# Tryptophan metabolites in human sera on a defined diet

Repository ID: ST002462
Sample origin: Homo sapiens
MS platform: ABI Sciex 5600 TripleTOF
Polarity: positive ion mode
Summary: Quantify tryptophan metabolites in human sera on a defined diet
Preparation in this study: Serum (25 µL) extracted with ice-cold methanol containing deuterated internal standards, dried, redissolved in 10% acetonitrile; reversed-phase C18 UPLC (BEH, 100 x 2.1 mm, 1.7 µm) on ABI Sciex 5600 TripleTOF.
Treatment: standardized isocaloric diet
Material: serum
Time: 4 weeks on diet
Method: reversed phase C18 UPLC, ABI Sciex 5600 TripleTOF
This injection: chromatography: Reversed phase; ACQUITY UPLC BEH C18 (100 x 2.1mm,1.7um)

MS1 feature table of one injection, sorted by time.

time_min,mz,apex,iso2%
14.61,341.279,2.1e2,-
14.61,300.179,2.0e2,-
14.61,399.307,1.8e2,-
14.61,364.325,1.6e2,-
14.61,124.975,1.6e2,-
14.61,308.254,1.3e2,-
14.61,466.013,1.2e2,-
14.61,164.160,7.9e1,-
14.61,118.132,6.2e1,-
14.64,389.311,5.1e2,-
14.64,487.355,4.0e2,-
14.64,354.233,2.5e2,-
14.64,420.337,1.6e2,-
14.68,208.188,9.0e2,-
14.68,161.148,7.6e2,-
14.68,250.203,5.3e2,-
14.68,223.192,3.8e2,-
14.72,431.330,7.6e2,18
14.72,95.093,4.6e2,-
14.72,368.261,3.4e2,-
14.72,419.363,3.4e2,-
14.72,448.398,3.2e2,-
14.72,420.284,2.5e2,-
14.72,293.241,2.3e2,-
14.72,349.222,2.3e2,-
14.72,294.276,2.0e2,-
14.72,437.371,1.9e2,-
14.72,274.685,1.9e2,-
14.72,251.226,1.9e2,-
14.72,463.393,1.8e2,-
14.72,137.144,1.4e2,-
14.72,205.179,1.3e2,-
14.72,428.851,1.2e2,-
14.72,363.289,1.1e2,-
14.76,165.143,5.7e2,-
14.76,237.209,4.7e2,-
14.76,170.170,4.3e2,-
14.76,294.236,3.8e2,-
14.76,402.814,2.0e2,-
14.76,250.239,1.8e2,-
14.76,403.822,1.6e2,-
14.76,429.354,1.4e2,-
14.76,136.074,1.1e2,-
14.76,199.115,7.4e1,-
14.76,111.126,5.7e1,-
14.80,495.349,4.1e2,-
14.80,409.314,2.5e2,-
14.80,365.304,1.9e2,-
14.80,448.434,1.5e2,-
14.80,311.210,1.0e2,-
14.80,491.392,9.1e1,-
14.84,211.191,4.3e2,-
14.84,266.201,4.0e2,-
14.84,229.223,3.1e2,-
14.84,181.176,1.8e2,-
14.84,163.163,1.8e2,-
14.84,482.403,1.6e2,-
14.84,371.398,1.0e2,-
14.84,143.972,7.9e1,-
14.84,315.246,7.0e1,-
14.84,486.365,6.1e1,-
14.87,186.166,9.1e2,-
14.87,407.287,8.0e2,-
14.87,346.311,6.5e2,-
14.87,385.301,4.1e2,-
14.87,121.111,2.7e2,-
14.87,149.109,2.3e2,-
14.87,355.294,1.8e2,-
14.87,493.896,1.5e2,-
14.87,441.294,1.4e2,-
14.87,412.319,1.3e2,-
14.87,420.362,1.2e2,-
14.87,444.383,1.0e2,-
14.87,319.259,8.3e1,-
14.87,384.409,6.6e1,-
14.91,133.112,4.7e2,-
14.91,192.155,3.0e2,-
14.91,97.072,2.8e2,-
14.91,99.088,2.0e2,-
14.91,391.371,1.4e2,-
14.91,331.301,1.3e2,-
14.91,220.203,6.1e1,-
14.95,485.368,3.4e2,-
14.95,459.301,2.1e2,-
14.95,240.259,1.8e2,-
14.95,364.345,1.3e2,-
14.99,111.089,9.3e2,-
14.99,137.108,9.3e2,-
14.99,375.363,9.1e2,-
14.99,119.095,7.6e2,-
14.99,123.127,7.3e2,-
14.99,368.261,7.0e2,-
14.99,114.100,5.2e2,-
14.99,147.130,5.1e2,-
14.99,77.043,4.7e2,-
14.99,296.289,4.3e2,-
14.99,375.293,4.0e2,-
14.99,85.071,3.5e2,-
14.99,97.108,3.4e2,-
14.99,150.103,2.9e2,-
